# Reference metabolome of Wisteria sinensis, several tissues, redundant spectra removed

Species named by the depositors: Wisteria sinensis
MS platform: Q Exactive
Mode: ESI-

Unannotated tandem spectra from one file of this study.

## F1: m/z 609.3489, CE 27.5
strong (>30%): 359.2800 609.3486
medium (5-30%): 59.0124 71.0125 75.0074 85.0282 99.0075 113.0232 249.0613 313.2381 360.2839
weak (<5%): 57.0332 72.9918 87.0074 89.0232 95.0126

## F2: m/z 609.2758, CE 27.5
strong (>30%): 211.1333 397.1345
medium (5-30%): 59.0125 71.0126 89.0231 101.0232 113.0233 183.1383 209.1176 235.0823 415.1453
weak (<5%): 85.0281 87.0077 119.0334 125.0232 161.0449 212.1372

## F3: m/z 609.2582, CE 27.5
strong (>30%): 80.9638 609.2576
medium (5-30%): 59.0124 71.0124 78.9846 79.9560 94.9795 134.9745 148.9904 152.9852 164.9853 225.0068
weak (<5%): 61.9870 85.0282 87.0074 101.0231 106.9795 122.9747 125.0233 161.0233 206.9961 299.0440

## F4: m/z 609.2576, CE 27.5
strong (>30%): 80.9639 523.1850
medium (5-30%): 59.0125 71.0125 79.9560 94.9796 101.0231 148.9906 152.9849 164.9855 211.1333 225.0068 299.0438 397.1348 524.1882 591.2479 609.2590
weak (<5%): 78.9845 85.0281 87.0073 125.0233 134.9748 415.1467

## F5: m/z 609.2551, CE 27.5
strong (>30%): 403.1969
medium (5-30%): 59.0125 71.0125 89.0231 101.0231 149.0233 164.0469 176.0107 190.0261 191.0341 205.0500 223.1333 404.2004 609.2543
weak (<5%): 85.0282 113.0233 385.1864

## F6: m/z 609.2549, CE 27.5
strong (>30%): 164.0470 175.0028 190.0263 205.0499 223.0606 609.2546
medium (5-30%): 59.0125 71.0125 91.0177 119.0127 149.0234 152.0107 153.0183 179.0703 191.0305 206.0539 243.0660
weak (<5%): 89.0232 108.0205 113.0231 121.0284 135.0077 211.1331 405.1187

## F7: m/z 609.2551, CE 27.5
strong (>30%): 403.1969
medium (5-30%): 59.0125 71.0125 89.0231 101.0232 149.0234 164.0469 176.0106 190.0264 191.0341 205.0500 223.1334 404.2004 609.2547
weak (<5%): 85.0282 113.0232 385.1865

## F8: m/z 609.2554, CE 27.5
strong (>30%): 403.1972
medium (5-30%): 59.0126 71.0126 85.0283 89.0232 101.0233 113.0234 149.0236 164.0473 176.0109 190.0264 191.0340 205.0504 223.1336 404.2012 609.2557
weak (<5%): 385.1864

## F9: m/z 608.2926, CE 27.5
strong (>30%): 61.9870

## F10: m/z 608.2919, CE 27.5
strong (>30%): 61.9870
medium (5-30%): 80.9639

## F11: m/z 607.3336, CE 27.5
strong (>30%): 357.2644 607.3333
medium (5-30%): 59.0125 71.0125 75.0074 85.0282 87.0075 99.0075 113.0233 249.0611 311.2224 358.2674
weak (<5%): 57.0333 72.9917 89.0232 95.0126 209.1175

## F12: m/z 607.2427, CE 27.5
strong (>30%): 80.9639 607.2423
medium (5-30%): 71.0125 78.9846 79.9560 94.9795 134.9747 148.9903 152.9851 164.9852 225.0069
weak (<5%): 59.0125 61.9871 78.9577 85.0282 87.0075 101.0230 106.9796 122.9746

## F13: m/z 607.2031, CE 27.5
strong (>30%): 149.0235 164.0470 223.0608
medium (5-30%): 59.0125 71.0126 121.0285 190.0266 205.0503 224.0643 401.1845
weak (<5%): 179.0704

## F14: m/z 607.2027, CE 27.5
strong (>30%): 149.0234 164.0470 223.0607
medium (5-30%): 59.0125 71.0125 121.0284 190.0264 205.0502 401.1851
weak (<5%): 175.0029 179.0707 224.0645

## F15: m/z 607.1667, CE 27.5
strong (>30%): 59.0125 71.0125 93.0333 121.0283 137.0234 190.0260 205.0501 227.0707 401.1812 455.1189 503.3220
medium (5-30%): 57.0332 73.0282 83.0125 85.0282 89.0231 95.0125 99.0075 101.0232 113.0232 134.0363 149.0237 160.0150 164.0471 175.0029 175.0388 193.0495 197.0602 223.0604 269.0453 284.0319 299.0558 299.0926 311.0549 337.0940 413.1060

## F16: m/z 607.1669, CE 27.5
strong (>30%): 108.0205 134.0363 152.0105 607.1646
medium (5-30%): 59.0125 71.0125 89.0233 109.0285 125.0233 132.0206 133.0494 135.0445 149.0234 153.0184 160.0156 161.0236 164.0469 175.0030 175.0392 190.0264 191.0339 193.0499 205.0499 223.0606 563.1404
weak (<5%): 69.0332 85.0283 121.0284 179.0343

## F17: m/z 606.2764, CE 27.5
strong (>30%): 61.9870

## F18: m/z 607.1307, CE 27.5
strong (>30%): 108.0204 152.0104 563.1398
medium (5-30%): 59.0125 88.9867 109.0287 125.0234 134.0363 135.0443 149.0234 153.0184 160.0155 161.0234 164.0470 175.0029 175.0392 176.0105 190.0263 191.0338 193.0496 205.0497 223.0606 299.0555 339.0722 564.1436
weak (<5%): 69.0331 71.0124 85.0282 89.0230 132.0203 133.0494 284.0332

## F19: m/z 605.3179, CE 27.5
strong (>30%): 59.0125 71.0125 501.3067
medium (5-30%): 57.0331 73.0282 83.0126 85.0282 87.0074 89.0232 95.0128 99.0075 101.0232 109.0284 113.0233 125.0235 134.0365 137.0232 149.0236 153.0182 160.0156 161.0448 175.0393 190.0258 193.0493 205.0500 223.0614 267.0722 353.1020 357.2642 502.3092 519.3167 545.2993
weak (<5%): 75.0075 111.0078 163.0601 483.2963

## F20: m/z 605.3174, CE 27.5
strong (>30%): 59.0124 253.0922 291.1962 309.2068
medium (5-30%): 61.9870 71.0125 89.0231 97.0282 101.0232 113.0232 165.1269 197.1177 310.2099
weak (<5%): 73.0282 83.0125 85.0282 99.0075 164.0462 171.1022 209.1185 211.1326 227.1278 247.2059

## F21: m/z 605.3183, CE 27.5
strong (>30%): 355.2485 605.3190
medium (5-30%): 59.0125 71.0125 72.9918 75.0074 85.0282 87.0074 96.9589 99.0075 113.0232 160.0154 175.0394 193.0500 249.0612 325.2382 429.1034
weak (<5%): 57.0332 61.9868 73.0282 83.0126 89.0233 95.0124 101.0232 109.0283 134.0364 135.0076 153.0184 227.1650 337.2375 356.2516 545.2985 587.3122

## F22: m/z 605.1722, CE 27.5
strong (>30%): 113.0232 267.0718
medium (5-30%): 59.0125 71.0124 75.0074 85.0282 87.0074 89.0231 99.0075 249.0608 291.0719 335.0618 605.1713
weak (<5%): 72.9918 268.0757

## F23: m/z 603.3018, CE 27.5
strong (>30%): 89.0231 148.9088
medium (5-30%): 59.0123 78.9578 87.0074 88.0027 88.9868 103.9190 122.8930 171.1015 180.9348 322.9625 324.9782 342.9865
weak (<5%): 176.9038 190.9193

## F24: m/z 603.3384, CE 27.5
strong (>30%): 59.0125 83.0490 209.1176
medium (5-30%): 61.9870 71.0125 85.0282 101.0232 171.1015 172.1051 183.1381 189.0912 210.1209 211.1339 227.1284 351.0868 441.2859
weak (<5%): 89.0235 96.9589 113.0229 165.1270 307.1905

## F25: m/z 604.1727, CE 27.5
strong (>30%): 85.0281 96.0442 158.0447 262.0566
medium (5-30%): 69.0332 97.0284 113.0235 128.0342 129.0182 140.0342 141.0185 172.0243 200.0564 219.0509
weak (<5%): 87.0440 112.0389 115.0388 202.0352 263.0582

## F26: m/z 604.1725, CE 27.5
strong (>30%): 85.0282 96.0442 158.0448 262.0565
medium (5-30%): 59.0124 69.0332 71.0125 97.0281 99.0076 128.0342 129.0182 140.0341 200.0558 202.0344 219.0506
weak (<5%): 87.0437 112.0391 115.0389 141.0185 172.0239 218.0667 263.0592

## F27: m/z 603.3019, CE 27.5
strong (>30%): 59.0125 253.0927 289.1810 307.1914
medium (5-30%): 71.0126 89.0231 101.0232 113.0232 125.0964 137.0230 161.0444 163.1120 171.1018 185.1175 191.1437 209.1180 211.1331 225.1123 245.1912 290.1840 308.1939
weak (<5%): 81.0335 97.0645 123.0440 137.0961 207.1021 237.1126 254.0959 263.2015

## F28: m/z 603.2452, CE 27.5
strong (>30%): 134.0364 160.0157 175.0392 193.0499 603.2446
medium (5-30%): 59.0125 132.0207 149.0598
weak (<5%): 71.0125 161.0191 176.0428

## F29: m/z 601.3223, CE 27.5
strong (>30%): 87.0074
medium (5-30%): 88.0027 277.2171

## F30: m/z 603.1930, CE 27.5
strong (>30%): 59.0125 71.0125 85.0282 113.0232 267.0720 455.1920 559.2031
medium (5-30%): 69.0332 72.9917 73.0282 75.0074 87.0075 89.0231 93.0334 95.0126 96.9589 99.0075 101.0231 103.0025 109.0284 116.9274 119.0490 125.0234 134.0363 137.0237 153.0183 161.1325 163.0390 191.0554 193.0491 205.1229 249.0612 456.1955 499.1821 517.1915 585.2382
